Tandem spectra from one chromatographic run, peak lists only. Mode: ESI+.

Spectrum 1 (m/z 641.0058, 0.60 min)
# mz|norm. int.
602.0223|1000
582.0159|175
518.0056|130
603.0237|116
455.9904|75
499.9865|71
637.9624|70
562.0170|64
143.1179|61
604.0397|59
471.0949|52
619.9760|52

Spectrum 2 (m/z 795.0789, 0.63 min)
# mz|norm. int.
644.0096|1000
645.0193|135
174.0545|122
711.9255|111
729.9393|105
602.0135|97
731.9330|77
730.9236|76
582.0151|61
713.9185|58
710.9224|50
729.8635|47
727.9377|45
540.0154|44
709.9414|43
499.0561|40
693.9149|39
511.2688|38
152.0780|37
84.0432|37
669.9066|36
189.1232|36
538.0181|36
545.6623|35

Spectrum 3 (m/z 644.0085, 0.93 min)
# mz|norm. int.
602.0250|1000
644.0099|855
603.0248|221
582.0255|172
639.9690|113
518.0037|101
601.9188|101
339.2116|82
288.9314|75
562.0062|74
555.9717|64
583.0134|60
321.2139|58
252.9274|55
280.9871|55
637.9293|55
640.9980|54
168.9938|52
287.9556|52
637.9636|52
118.0061|51
393.9597|51
455.0206|51
457.9983|51
542.0190|49

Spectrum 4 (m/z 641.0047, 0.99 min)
# mz|norm. int.
602.0281|1000
603.0223|188
540.0067|151
582.0175|149
518.0026|117
542.0092|107
601.9407|102
562.0135|92
637.9746|81
583.0285|80
617.9656|74
338.9890|71
412.0779|66
460.8094|66
538.0296|65
390.9848|63
477.9735|63
95.0879|62
413.9669|61
234.9788|55
617.6439|54
288.9298|53
641.0072|53
125.9917|52
281.0044|52
371.9584|51

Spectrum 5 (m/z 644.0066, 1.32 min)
# mz|norm. int.
602.0226|1000
644.0056|677
603.0239|249
582.0173|130
455.9906|119
562.0048|91
538.0116|83
619.9724|75
539.9943|71
639.9955|69
541.9852|60
357.2249|58
339.2164|56
373.9807|53
389.8047|53
446.9628|52
597.9568|49
254.0892|47
600.9503|46
404.2523|45
206.7599|44
489.9828|44
285.0170|44
286.9303|44
350.9265|44
518.0007|44
457.9923|42

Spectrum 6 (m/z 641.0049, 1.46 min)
# mz|norm. int.
602.0223|1000
518.0045|166
603.0325|125
582.0283|109
562.0159|94
540.0114|69
538.0056|66
640.9962|54
622.0211|52
522.0024|51
455.9964|49
477.9930|49
637.9785|48
342.2559|47
268.9007|46
290.9340|45
333.9369|45
496.6697|44
542.0055|43
595.9451|42
382.8441|40
125.9749|39
415.9599|38
139.0262|37
519.0223|37
243.0683|36
270.0048|36
375.8781|36

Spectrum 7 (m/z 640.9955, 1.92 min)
# mz|norm. int.
602.0230|1000
603.0209|239
582.0136|192
619.9625|155
518.0067|111
539.9943|107
637.9777|101
601.9534|88
562.0131|80
457.9905|75
622.0272|70
597.9553|65
617.9728|64
518.9945|62
327.9963|61
604.0226|58
538.0044|57
455.9885|55
506.9378|54
269.9566|52
337.2058|49
520.0090|48
502.0201|48
311.9624|47
542.0048|46
334.0161|46
248.9741|44
125.9909|44

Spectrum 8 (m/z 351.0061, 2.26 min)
# mz|norm. int.
210.0378|1000
253.0797|501
221.1091|375
279.0964|253
247.1261|96
211.0323|66
209.0304|35
329.9543|29
231.1104|25
221.0746|24
180.0842|23
246.0784|23
192.0302|21
274.9518|21
99.0929|20
246.9301|19
195.8862|19
129.0656|18
201.0475|18
295.9550|18
314.9451|18
128.0663|18
289.0819|18
204.9724|18
249.9248|17
309.9498|17
116.0678|17
207.1223|17

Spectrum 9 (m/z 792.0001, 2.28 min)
# mz|norm. int.
263.1392|1000
110.0725|460
729.9358|342
264.1419|192
310.1421|181
155.0828|141
711.9166|141
283.1371|136
492.2132|130
464.2113|125
209.1055|121
115.0900|120
311.1345|119
273.1308|109
602.0306|108
367.1613|106
235.1201|98
519.9983|98
238.1587|95
731.9417|95
709.9282|90
400.1995|89
659.9705|89
540.0028|87
415.2002|82
443.2038|80
262.1304|78
655.2954|75

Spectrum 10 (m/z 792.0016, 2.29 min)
# mz|norm. int.
263.1397|1000
110.0723|605
264.1393|229
310.1416|151
492.2240|130
311.1353|122
464.2147|113
729.9316|109
443.2083|106
322.1497|101
527.7344|100
213.0861|98
352.1295|78
577.2704|77
86.0974|74
155.0815|71
711.9236|71
421.7068|68
655.2927|61
283.1375|60
301.1368|59
415.2085|59
627.2885|59
350.1374|56
580.2603|53
382.1761|51
400.1948|51
280.1352|49

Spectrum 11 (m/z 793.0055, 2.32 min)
# mz|norm. int.
263.1398|1000
110.0715|469
264.1425|223
310.1438|155
729.9408|115
311.1366|114
492.2248|109
464.2173|108
213.0869|106
527.7473|102
155.0818|101
283.1395|99
350.1435|95
382.1790|91
577.2856|88
655.2788|88
443.2086|81
528.2426|81
372.1608|80
421.1867|77
415.2082|75
615.7901|74
301.1307|74
711.9191|72
400.1984|66
209.1037|65
421.7002|63
634.2953|60

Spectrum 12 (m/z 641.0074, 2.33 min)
# mz|norm. int.
602.0240|1000
582.0193|205
603.0350|126
540.0188|115
518.0125|81
604.0338|64
339.2209|62
542.0106|57
562.0138|53
393.9669|53
538.0101|50
337.2093|50
310.9864|48
248.9875|48
455.9904|45
331.9546|44
333.9593|43
478.9828|39
617.9722|39
460.9872|37
520.0001|36
340.2249|34
151.0999|33
93.0250|32
373.9718|32
263.1391|32
476.0130|32

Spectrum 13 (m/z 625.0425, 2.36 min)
# mz|norm. int.
622.0290|1000
623.0323|332
540.0071|159
477.9894|58
558.0179|49
541.0091|43
393.9719|39
475.9951|37
455.9882|29
331.9537|26
415.9733|26
413.9765|25
478.9925|15
351.9617|13
559.0228|12
457.9832|12
289.9444|12

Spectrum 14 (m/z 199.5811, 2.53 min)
# mz|norm. int.
183.0278|1000
139.0537|745
177.0582|353
113.1082|324
178.0692|293
184.0306|234
196.0697|230
135.9458|201
194.0836|181
166.0609|180
140.0547|137
198.0356|133
165.0718|128
159.0230|125
126.9641|117
113.0866|110
117.9220|108
146.9648|108
141.0522|107
96.9300|101
164.0465|94
171.1086|94

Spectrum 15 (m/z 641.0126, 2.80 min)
# mz|norm. int.
602.0262|1000
603.0325|172
518.0003|134
582.0109|112
540.0049|73
637.9789|72
435.9825|67
541.0031|65
337.2155|55
455.9869|53
393.9757|51
341.2184|50
519.9896|46
147.9856|46
617.9567|45
583.0060|43
302.1754|40
478.9831|39
206.9732|39
562.0032|39
269.9391|38
600.8559|38
371.9702|37
518.9987|37
293.8744|36
310.9901|36
267.9941|36
397.0735|36

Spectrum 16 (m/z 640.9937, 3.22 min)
# mz|norm. int.
602.0217|1000
540.0103|172
582.0116|139
542.0169|137
603.0256|135
518.0091|99
393.9696|85
622.0372|83
637.9813|80
619.9504|78
332.9091|76
455.9860|70
538.0019|64
562.0143|62
319.2077|53
189.9433|53
339.2232|53
318.9420|51
164.9082|50
337.1053|49
604.0090|49
282.9486|48
563.0072|48
265.9142|48
343.2114|48
204.9721|47
361.1139|47
601.9133|47

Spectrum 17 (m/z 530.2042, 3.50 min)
# mz|norm. int.
443.1411|1000
190.9521|302
425.1307|262
213.9707|207
444.1431|166
172.9412|163
363.1812|154
407.1195|152
136.9196|114
154.9322|105
345.1758|98
164.9209|84
208.9666|76
195.9592|74
327.1584|64
381.1943|60
253.1937|54
177.9451|49
445.1339|48
142.9420|45
461.1531|43
409.1274|42
309.1479|31
222.8768|30
426.1447|30
346.1733|30
466.1939|29
211.0939|28

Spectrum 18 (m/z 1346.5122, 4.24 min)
# mz|norm. int.
274.0914|1000
204.0876|707
186.0775|463
292.1029|443
217.0816|201
138.0561|175
167.0336|166
144.0690|132
288.1203|125
275.0958|119
168.0643|115
126.0555|114
256.0839|106
293.1104|91
366.1358|90
316.1173|83
657.2368|78
189.0885|73
179.0352|68
1097.6201|68
197.0443|64
249.1674|59
129.1022|57
205.0910|56
367.1441|56
161.0931|55
189.1267|54
1303.9769|54

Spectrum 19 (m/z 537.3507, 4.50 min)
# mz|norm. int.
156.0775|1000
492.3203|467
110.0717|268
510.3282|257
493.3225|193
337.2533|172
528.3360|160
529.3423|93
446.3171|72
355.2619|67
227.1405|62
157.0780|60
319.2491|60
338.2576|54
112.0884|53
342.2104|47
492.2671|47
296.2089|46
199.1481|45
251.1747|44
519.3411|42
93.0468|41
337.1624|40
511.3453|40
95.0610|38
295.2125|37
256.1815|36
474.3036|36

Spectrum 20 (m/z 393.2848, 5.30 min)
# mz|norm. int.
376.2567|1000
302.1871|332
377.2614|291
292.2018|230
293.1917|110
292.1728|79
149.0219|71
275.1798|68
337.2065|67
303.1942|62
343.2468|51
243.9454|51
101.0226|49
327.1586|48
296.9116|46
358.2484|45
272.9829|44
136.1182|42
221.8756|42
218.9937|42
331.9607|41
333.1702|41
148.9598|40
189.1677|40
220.1346|39
239.0346|39
257.9926|39
129.9397|39

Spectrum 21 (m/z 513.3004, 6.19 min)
# mz|norm. int.
457.2329|1000
311.2576|406
104.1063|274
146.9801|114
476.3088|67
198.9681|49
184.0629|47
256.2543|47
240.0970|46
417.2408|45
425.2365|45
513.3057|43
447.1723|43
151.0392|40
442.5260|40
148.0759|39
330.2063|39
476.2595|39
237.2155|39
192.9537|38
465.1807|37
155.9270|37
429.1635|37
352.2172|36
418.1595|36
458.2446|36
106.9650|35
323.1154|35

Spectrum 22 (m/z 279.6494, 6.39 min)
# mz|norm. int.
184.0742|1000
125.0010|643
190.9628|391
216.9786|255
240.1019|230
198.9673|217
104.1052|214
181.0222|214
192.9628|199
213.9272|171
136.9256|141
154.9402|139
180.9453|139
162.9507|130
172.9483|125
214.9687|124
135.9234|121
155.0403|109
104.0726|108
185.0797|105
196.9551|105
149.0112|104
204.9405|103
219.0555|102
210.9387|98
240.0296|97
258.1058|95
239.1052|91

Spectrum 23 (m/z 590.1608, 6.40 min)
# mz|norm. int.
240.1003|1000
337.2064|737
184.0753|504
319.1999|353
241.1023|169
338.2071|156
320.1905|103
181.0243|102
104.1051|84
473.1975|84
339.2005|76
439.8469|74
375.2282|73
262.1281|72
133.0287|70
247.0533|70
216.9771|69
258.0441|69
185.0571|68
228.9781|68
125.0002|65
262.9114|64
340.2037|64
355.2162|63
359.1566|63
335.8968|61
118.9406|61
251.1161|61

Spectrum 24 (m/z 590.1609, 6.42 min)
# mz|norm. int.
240.0993|1000
337.2048|997
184.0735|560
319.1959|359
216.9783|167
338.2117|152
181.0278|137
355.2188|126
125.0017|115
104.1090|105
241.1047|88
280.1475|87
455.1855|83
473.2039|79
503.1839|66
163.0009|62
239.0096|61
273.0041|61
499.2166|61
149.0422|60
280.0863|60
196.0643|59
474.2050|59
559.0124|56
246.9870|53
183.0313|52
249.0930|52
314.0010|51

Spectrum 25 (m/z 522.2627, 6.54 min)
# mz|norm. int.
184.0745|1000
461.2079|363
185.0787|127
124.9375|110
167.9782|100
462.2070|98
86.0976|83
479.2058|45
125.0017|41
216.9942|37
186.0851|36
463.2241|35
235.0005|35
185.9892|34
321.8621|34
308.0071|34
383.2577|33
214.9988|32
263.2422|31
481.1852|31
259.0833|30
481.2166|30
207.0216|29
360.1850|29

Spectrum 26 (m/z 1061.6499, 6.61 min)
# mz|norm. int.
542.3216|1000
483.2478|389
543.3249|263
104.1070|213
1061.6492|121
484.2524|99
544.3288|49
520.3393|33
534.3539|28
184.0734|18
485.2532|15
1059.1427|13

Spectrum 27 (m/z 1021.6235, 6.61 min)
# mz|norm. int.
520.3383|1000
184.0737|359
104.1075|270
521.3477|246
542.3262|87
520.2673|57
502.3282|57
483.2551|50
522.3488|47
543.3228|33
504.3352|33
258.1126|32
503.3173|29
542.2847|26
543.3596|24
332.0742|22
251.0265|21
316.0362|21
568.7752|21
418.0200|21
86.1007|20
484.2343|19
119.0807|18
347.0028|18
146.9814|18
485.2437|17
327.7952|17
104.0500|17

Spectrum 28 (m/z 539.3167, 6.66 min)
# mz|norm. int.
483.2490|1000
184.0739|485
104.1077|475
146.9824|281
337.2735|198
473.1938|84
484.2556|69
502.3316|61
474.2003|44
337.2071|43
124.9995|39
439.2250|38
319.1953|36
184.0438|30
443.1769|30
359.2536|29
240.0984|28
109.0972|28
338.2760|26
86.0956|25
198.9667|25
455.1871|25
439.1822|24
216.9796|21
224.0236|19
526.3288|18
539.3094|17
181.0286|17

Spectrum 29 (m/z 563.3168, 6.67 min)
# mz|norm. int.
507.2476|1000
104.1056|496
146.9827|274
184.0740|187
343.1939|124
526.3286|97
479.1869|83
508.2480|59
361.2753|56
361.2049|50
463.2139|47
240.1015|41
497.1973|39
523.2141|38
526.2742|36
91.0528|32
147.1185|32
383.2583|30
344.2007|28
105.1096|28
527.3183|27
533.7816|26
106.1101|24
221.0153|23
528.3312|23
228.9777|23
421.1747|23
105.0684|23

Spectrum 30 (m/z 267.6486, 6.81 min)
# mz|norm. int.
184.0746|1000
190.9619|485
124.9989|364
198.9707|289
172.9531|274
162.9461|269
216.9804|211
154.9413|197
240.0977|180
181.0275|171
185.0743|150
180.9610|94
98.9825|85
136.9323|81
228.9776|78
112.9954|77
104.1065|73
118.9213|73
166.0615|69
135.9221|61
86.0920|53
218.9921|48
152.0557|47
151.9162|45
240.0410|42
163.9560|41
182.9581|39
215.1008|37

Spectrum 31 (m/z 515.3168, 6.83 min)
# mz|norm. int.
313.2742|1000
146.9823|677
459.2493|387
240.0983|252
184.0739|152
104.1072|146
181.0255|77
314.2780|75
257.2464|63
241.1056|52
216.9779|48
478.2618|44
162.9438|42
86.0977|41
338.0064|41
239.2381|40
449.1971|38
364.0278|35
335.2585|33
180.9550|33
198.9709|31
313.2112|31
95.0856|30
228.9756|29
109.1033|28
478.3289|27
125.0012|27
322.9688|26

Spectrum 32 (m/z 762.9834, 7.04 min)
# mz|norm. int.
104.1071|1000
459.2459|521
518.3216|344
478.3318|127
184.0725|116
519.3251|104
496.3373|91
515.3130|88
146.9802|62
460.2476|60
313.2730|54
510.3536|48
515.8173|44
140.0660|44
479.3351|42
497.3434|41
105.1112|40
450.1951|40
86.0978|37
314.2737|35
461.2482|31
240.0961|30
539.2926|29
478.2712|28
198.0938|27
519.2774|26
467.2066|24
106.1177|23

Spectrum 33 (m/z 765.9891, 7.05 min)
# mz|norm. int.
459.2470|1000
104.1069|957
518.3217|883
460.2511|255
519.3267|252
184.0741|189
496.3394|143
313.2758|135
478.3238|130
105.1091|67
479.3319|63
520.3223|57
461.2526|49
146.9799|48
515.3154|47
240.1005|42
763.4720|38
763.9833|38
198.0848|36
762.9698|35
497.3458|31
534.2957|30
478.2730|29
515.8124|28
449.1969|28
314.2820|25
555.1680|24
510.3566|23

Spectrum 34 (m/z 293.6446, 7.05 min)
# mz|norm. int.
256.0019|1000
214.9422|585
237.9950|498
274.0135|283
252.9606|175
104.1063|147
184.0744|132
212.9441|131
254.0076|128
232.9498|127
188.9247|125
196.9312|117
257.0070|109
206.9261|100
237.9632|95
213.9322|76
86.0987|75
178.9187|72
273.0028|72
270.9654|68
229.9769|65
210.9400|59
146.9745|58
226.9471|58
225.9228|54
202.9422|52
155.0176|52
184.0281|50

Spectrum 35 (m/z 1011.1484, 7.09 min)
# mz|norm. int.
518.3214|1000
459.2484|431
104.1072|410
519.3251|175
460.2526|72
510.3545|54
515.3134|33
762.9818|28
1011.1465|26
496.3391|24
926.5141|21
515.8168|21
763.4839|19
520.3271|17
105.1106|15
478.3267|14
927.5172|13
184.0732|12
313.2737|12
86.0960|11
511.3601|10
599.4369|10

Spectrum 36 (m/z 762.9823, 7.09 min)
# mz|norm. int.
104.1074|1000
459.2485|397
518.3207|313
478.3316|186
184.0741|166
496.3383|103
105.1105|86
313.2728|85
515.3170|82
460.2545|67
519.3265|65
479.3340|58
478.2599|44
515.8123|37
534.2892|36
485.7784|34
86.0974|33
762.9922|32
510.3557|29
240.1022|28
486.2846|23
198.0943|22
146.9818|21
314.2773|21
314.0683|20
461.2560|17
497.3419|17
555.1746|16

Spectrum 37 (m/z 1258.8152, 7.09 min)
# mz|norm. int.
104.1073|1000
518.3204|863
459.2456|259
510.3563|240
1013.6459|204
519.3253|191
496.3357|130
1011.1438|129
1014.6480|99
1010.6441|99
1011.6462|89
460.2513|72
926.5122|62
511.3633|55
1015.6725|45
599.4351|43
515.3142|42
927.5279|41
518.2535|37
520.3291|36
1258.8022|35
497.3384|33
762.9829|33
184.0752|29
1015.6288|29
515.8123|28
763.9756|28
105.1120|27

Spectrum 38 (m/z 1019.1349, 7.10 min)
# mz|norm. int.
496.3396|1000
104.1077|511
184.0734|360
519.3262|316
497.3418|286
518.3240|276
520.3282|190
460.2543|143
459.2522|141
461.2540|132
478.3293|124
550.2644|61
1015.6552|53
521.3331|47
105.1115|43
673.2568|38
653.3551|38
991.6678|38
510.3524|35
479.3409|34
378.9893|34
498.3456|28
552.2534|28
496.2423|27
1016.6786|25
511.3637|25
674.2438|24
654.3539|22

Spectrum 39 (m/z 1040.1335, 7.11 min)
# mz|norm. int.
546.3552|1000
518.3243|998
496.3386|958
104.1067|743
184.0732|519
459.2505|499
497.3413|260
519.3295|199
547.3665|178
105.1129|110
460.2525|102
478.3429|90
568.3409|88
185.0828|81
332.0733|72
520.3271|66
1015.6496|64
461.2431|63
528.3476|60
518.2512|58
510.3451|56
497.2262|51
552.2615|50
926.5131|49
509.2340|49
498.3453|47
262.0544|44
281.9915|43

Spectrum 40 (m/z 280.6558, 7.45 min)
# mz|norm. int.
184.0735|1000
216.9787|340
198.9700|337
190.9628|331
104.1081|306
162.9460|222
125.0019|168
136.9309|160
172.9529|154
210.9672|125
86.0969|118
154.9437|102
192.9585|90
149.0139|82
228.9768|75
163.0162|74
118.9195|71
135.9225|70
180.9556|68
98.9846|67
112.9894|64
130.9981|61
185.0798|61
214.9612|59
105.1104|51
244.0216|47
166.0620|43
219.0560|38

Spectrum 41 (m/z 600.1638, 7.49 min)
# mz|norm. int.
485.2603|1000
104.1091|842
486.2703|299
184.0753|283
252.9570|217
337.2057|215
544.3336|198
461.1661|192
263.0539|188
240.0974|185
339.2945|180
393.9593|174
443.1656|170
274.9580|165
558.0132|164
524.2617|162
341.1902|161
209.0506|156
95.0808|155
284.0095|151
540.0089|146
212.0112|142
550.2769|141
86.0957|138
270.9724|135
215.0232|133
316.0176|133
445.2047|132

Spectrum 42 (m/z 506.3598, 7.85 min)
# mz|norm. int.
184.0738|1000
104.1089|428
124.9997|402
506.3565|235
181.0215|97
157.0148|83
86.0946|75
240.0984|73
390.7050|70
314.2303|63
350.9488|61
185.0737|59
316.0337|59
315.8390|57
241.0963|56
302.7800|55
355.2133|55
144.9600|54
310.9315|54

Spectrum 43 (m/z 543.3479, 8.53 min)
# mz|norm. int.
487.2795|1000
104.1071|662
341.3042|271
146.9818|266
506.3600|194
216.9782|103
240.0986|82
184.0720|77
507.3559|68
488.2855|65
506.2914|58
477.2327|55
105.1113|48
334.9591|40
443.2561|39
198.9658|37
342.3063|35
503.2543|32
447.2256|28
447.2899|28
163.0164|26
296.9543|26
180.9594|24
465.2296|24
322.9564|24
176.9896|22
124.9970|22
278.9350|22

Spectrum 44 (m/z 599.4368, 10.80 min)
# mz|norm. int.
337.2057|1000
319.1932|263
338.2081|180
355.2154|78
320.1980|47
360.2237|40
558.0126|29
339.2096|29
356.2185|19
361.2301|18
303.2389|18
350.0922|15
238.0391|14
285.9525|14
419.1185|14
426.8916|14
319.2514|13
340.2993|13

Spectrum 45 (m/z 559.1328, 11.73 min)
# mz|norm. int.
559.1323|1000
184.8974|63
299.0687|63
301.0594|53
285.0153|52
356.0713|52
241.0902|47
225.0580|45
357.0616|44
286.9974|44
223.0647|41
227.0361|41
302.0471|39
300.0609|39
437.2390|39
455.2687|37
233.1498|36
306.7818|34
225.0370|34

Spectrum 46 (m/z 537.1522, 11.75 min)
# mz|norm. int.
285.0073|1000
355.0685|833
225.0442|572
223.0673|557
299.0601|480
356.0759|243
267.0043|228
287.0124|162
300.0628|162
167.0560|151
359.0237|148
357.0739|131
301.0565|124
303.0192|120
281.0523|115
286.0120|102
224.0638|95
207.0308|85
227.0339|83
371.1014|82
268.0009|78
283.0330|77
268.9840|74
372.0974|63
284.2981|55
184.8865|50
302.0491|48
233.8795|48

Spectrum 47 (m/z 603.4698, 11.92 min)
# mz|norm. int.
339.2213|1000
340.2271|269
321.2120|268
357.2351|149
558.0230|53
322.2232|52
337.2073|47
603.4717|43
341.2264|40
242.8309|37
138.9754|36
109.1025|32
197.0749|32
226.0265|32
343.2348|31
501.6100|30
340.1861|30
303.2236|30

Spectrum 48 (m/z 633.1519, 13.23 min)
# mz|norm. int.
633.1509|1000
357.0618|87
301.0580|47
225.0564|45
356.0755|44
355.0745|42
285.0100|33
223.0615|31
299.0580|28
287.0152|28
358.0767|27
359.0286|26
226.0418|24
300.0629|24
361.0266|22
302.0607|21
360.0288|20
373.1006|18
286.0150|15
268.9927|15
281.0598|14
224.0629|13
288.9979|13
149.0432|12
299.0187|12
359.0663|12
282.0558|12
227.0437|11

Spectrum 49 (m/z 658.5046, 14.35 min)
# mz|norm. int.
377.2661|1000
658.5090|379
378.2732|265
375.2473|131
125.0190|71
379.2672|49
401.2683|44
295.2560|41
376.2556|39
402.2713|31
118.0741|29
253.1162|24
334.2857|23
622.0273|23
95.0509|21
113.0485|21
483.2584|21
391.2413|20
618.3994|20
275.2113|20
373.2654|19
176.1347|19

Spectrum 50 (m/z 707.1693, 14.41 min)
# mz|norm. int.
707.1708|1000
357.0728|115
184.0674|114
134.9815|94
359.0292|81
597.4846|72
596.4779|65
223.0621|60
356.0637|51
300.0675|50
373.1044|47
287.0376|46
575.5071|44
179.1447|43
227.0354|42
573.4963|39
224.0680|38
343.0101|38
271.2509|37
379.2880|37
555.1354|36
483.1104|35
133.1071|35
149.0473|35
247.0388|35
355.0814|34
361.0815|34
418.0430|34

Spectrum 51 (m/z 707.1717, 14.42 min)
# mz|norm. int.
707.1667|1000
355.0703|119
357.0716|105
356.0725|91
223.0641|79
285.0105|70
225.0600|67
301.0580|51
359.0319|48
361.0248|47
300.0623|46
299.0641|39
360.0319|36
358.0617|36
597.4847|35
431.0890|34
226.0434|33
224.0625|33
167.0570|29
287.0088|27
168.0571|25
184.0717|25
227.0381|24
297.0863|23
372.0968|23
371.1026|22
286.0125|22
373.0968|21

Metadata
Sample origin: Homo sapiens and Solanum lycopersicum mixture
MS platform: maXis
Run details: material: mixture of human serum (NIST SRM 1950), human fecal extracts and tomato seedling extract; serum percent: 100; extract: 70/30 methanol/water, SPE Oasis HLB
Study: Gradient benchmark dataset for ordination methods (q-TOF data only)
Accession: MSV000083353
